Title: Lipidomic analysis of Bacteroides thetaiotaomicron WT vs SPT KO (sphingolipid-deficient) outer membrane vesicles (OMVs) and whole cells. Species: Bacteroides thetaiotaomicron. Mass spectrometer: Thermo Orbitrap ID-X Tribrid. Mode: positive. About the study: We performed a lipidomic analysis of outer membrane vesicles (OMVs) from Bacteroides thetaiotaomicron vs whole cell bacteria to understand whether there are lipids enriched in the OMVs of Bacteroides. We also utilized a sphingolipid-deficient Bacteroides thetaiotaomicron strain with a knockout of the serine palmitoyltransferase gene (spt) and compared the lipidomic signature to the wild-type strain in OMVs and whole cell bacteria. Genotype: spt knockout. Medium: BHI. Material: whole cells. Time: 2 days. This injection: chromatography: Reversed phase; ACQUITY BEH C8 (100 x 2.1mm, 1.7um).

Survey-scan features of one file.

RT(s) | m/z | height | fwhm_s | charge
216 | 374.327 | 1.3e5 | 2 | -
216 | 252.193 | 1.0e5 | 2 | -
216 | 223.133 | 9.2e4 | 4 | -
216 | 262.178 | 6.4e4 | 2 | -
216 | 690.464 | 6.1e4 | 2 | 1
216 | 294.204 | 1.5e5 | 3 | 1
216 | 429.248 | 1.4e5 | 2 | -
216 | 300.157 | 8.6e4 | 2 | -
216 | 342.300 | 6.8e4 | 3 | -
216 | 411.238 | 6.7e4 | 2 | -
216 | 233.154 | 6.4e4 | 2 | -
216 | 409.280 | 5.0e4 | 3 | -
216 | 311.185 | 5.0e4 | 3 | -
216 | 529.262 | 2.3e5 | 4 | 1
216 | 426.306 | 2.2e5 | 3 | 1
216 | 534.255 | 7.6e4 | 2 | -
216 | 371.239 | 7.4e4 | 3 | -
216 | 354.212 | 7.1e4 | 4 | -
216 | 237.233 | 6.9e4 | 2 | -
216 | 398.311 | 5.4e4 | 5 | -
216 | 378.321 | 4.8e4 | 2 | -
217 | 243.084 | 6.1e4 | 3 | -
217 | 449.215 | 6.1e4 | 2 | -
217 | 471.236 | 5.9e4 | 2 | -
217 | 449.253 | 5.8e4 | 2 | -
217 | 427.231 | 4.8e4 | 3 | -
217 | 524.307 | 4.6e4 | 4 | -
217 | 418.244 | 4.4e4 | 2 | -
217 | 257.222 | 1.2e5 | 2 | 1
217 | 272.258 | 9.6e4 | 3 | -
217 | 243.099 | 9.4e4 | 2 | -
217 | 317.136 | 8.3e4 | 2 | -
217 | 401.241 | 8.3e4 | 2 | -
217 | 241.086 | 6.6e4 | 3 | -
217 | 379.195 | 4.7e4 | 2 | -
218 | 514.359 | 1.5e5 | 3 | 1
218 | 260.258 | 1.5e5 | 2 | 1
218 | 274.086 | 1.2e5 | 2 | -
218 | 493.280 | 6.6e4 | 2 | -
218 | 277.143 | 6.4e4 | 2 | -
218 | 225.149 | 5.1e4 | 4 | -
218 | 233.190 | 2.4e5 | 2 | 1
218 | 332.162 | 2.2e5 | 2 | -
218 | 437.215 | 6.8e4 | 3 | -
218 | 435.236 | 5.2e4 | 2 | -
218 | 508.275 | 4.2e4 | 4 | -
218 | 242.175 | 1.8e5 | 4 | 1
218 | 815.331 | 1.8e5 | 2 | 1
218 | 554.333 | 1.4e5 | 2 | 1
218 | 293.232 | 6.6e4 | 3 | -
218 | 354.285 | 5.2e4 | 6 | -
218 | 267.195 | 4.5e4 | 4 | -
219 | 337.259 | 5.3e4 | 5 | -
219 | 264.157 | 5.0e4 | 5 | -
219 | 249.110 | 4.6e4 | 2 | -
219 | 743.310 | 4.4e4 | 2 | -
219 | 295.227 | 1.2e5 | 3 | 1
219 | 666.333 | 9.8e4 | 2 | -
219 | 237.233 | 6.4e4 | 2 | -
219 | 598.359 | 6.1e4 | 2 | -
219 | 245.201 | 5.1e4 | 2 | -
220 | 348.990 | 1.8e5 | 2 | -
220 | 350.987 | 1.8e5 | 2 | -
220 | 353.230 | 1.5e5 | 3 | 1
220 | 254.994 | 6.5e4 | 2 | -
220 | 312.113 | 5.6e4 | 2 | -
220 | 381.311 | 5.2e4 | 2 | -
220 | 352.984 | 4.6e4 | 2 | -
220 | 263.056 | 2.2e5 | 2 | -
220 | 325.212 | 9.2e4 | 2 | -
220 | 240.196 | 6.0e4 | 2 | -
220 | 257.033 | 5.5e4 | 2 | -
220 | 360.311 | 4.5e4 | 2 | -
220 | 264.194 | 4.4e4 | 4 | -
220 | 223.064 | 1.9e5 | 2 | -
220 | 436.363 | 5.7e4 | 2 | -
220 | 483.353 | 4.4e4 | 3 | -
220 | 430.353 | 4.3e4 | 4 | -
221 | 620.292 | 8.7e4 | 2 | 1
221 | 358.332 | 7.9e4 | 2 | -
221 | 295.274 | 7.1e4 | 2 | -
221 | 326.305 | 5.6e4 | 2 | -
221 | 418.353 | 5.1e4 | 7 | 1
221 | 328.212 | 4.6e4 | 2 | -
221 | 369.264 | 4.2e4 | 2 | -
221 | 296.220 | 2.0e5 | 2 | -
221 | 279.217 | 1.6e5 | 2 | 1
221 | 415.269 | 8.3e4 | 4 | -
221 | 332.183 | 8.1e4 | 3 | -
221 | 242.212 | 7.8e4 | 3 | -
221 | 310.199 | 4.3e4 | 2 | -
222 | 557.257 | 1.7e5 | 4 | 1
222 | 309.204 | 1.6e5 | 2 | -
222 | 337.105 | 1.4e5 | 2 | -
222 | 901.368 | 1.2e5 | 2 | 1
222 | 321.227 | 4.6e4 | 2 | -
222 | 346.332 | 1.0e5 | 2 | 1
222 | 552.302 | 8.4e4 | 3 | 1
222 | 269.172 | 1.2e5 | 2 | -
222 | 225.091 | 1.2e5 | 2 | -
